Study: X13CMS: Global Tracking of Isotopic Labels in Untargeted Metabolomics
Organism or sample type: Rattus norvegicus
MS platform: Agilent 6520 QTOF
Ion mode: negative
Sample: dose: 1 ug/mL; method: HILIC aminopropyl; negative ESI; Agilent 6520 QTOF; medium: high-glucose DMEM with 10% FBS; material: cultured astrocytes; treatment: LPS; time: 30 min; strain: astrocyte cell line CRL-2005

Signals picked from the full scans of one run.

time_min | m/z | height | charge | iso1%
17.40 | 1381.924 | 2.5e3 | 1 | 105
17.40 | 920.984 | 2.4e3 | - | -
17.41 | 966.973 | 5.1e3 | - | -
17.41 | 1300.907 | 3.3e3 | - | -
17.41 | 1142.971 | 3.1e3 | - | -
17.41 | 1464.913 | 2.5e3 | - | -
17.43 | 574.989 | 7.5e3 | - | -
17.43 | 345.975 | 3.3e3 | - | -
17.43 | 1229.926 | 3.2e3 | - | -
17.43 | 843.468 | 3.0e3 | - | -
17.43 | 966.470 | 2.6e3 | - | -
17.43 | 1060.483 | 2.4e3 | - | -
17.45 | 856.991 | 9.9e3 | - | -
17.45 | 1076.959 | 6.4e3 | - | -
17.45 | 884.971 | 5.5e3 | - | -
17.45 | 926.975 | 3.6e3 | - | -
17.45 | 1083.965 | 3.0e3 | - | -
17.45 | 236.020 | 2.4e3 | - | -
17.45 | 1328.907 | 2.4e3 | - | -
17.46 | 509.021 | 5.7e3 | - | -
17.46 | 953.948 | 3.7e3 | - | -
17.46 | 1024.926 | 3.6e3 | 1 | 90
17.46 | 884.471 | 2.7e3 | - | -
17.46 | 826.499 | 2.6e3 | 2 | 122
17.48 | 656.991 | 9.8e3 | - | -
17.48 | 994.953 | 8.1e3 | - | -
17.48 | 761.961 | 4.3e3 | 1 | 51
17.48 | 776.030 | 3.8e3 | - | -
17.48 | 1107.945 | 3.0e3 | - | -
17.48 | 1298.909 | 2.5e3 | 1 | 113
17.48 | 1370.925 | 2.5e3 | - | -
17.48 | 1090.960 | 2.5e3 | - | -
17.48 | 1452.918 | 2.5e3 | - | -
17.49 | 427.016 | 7.3e3 | - | -
17.49 | 843.966 | 5.5e3 | - | -
17.49 | 1188.932 | 3.4e3 | 1 | 78
17.49 | 1247.917 | 2.5e3 | - | -
17.51 | 802.968 | 5.0e3 | - | -
17.51 | 873.942 | 3.4e3 | - | -
17.51 | 791.936 | 3.2e3 | - | -
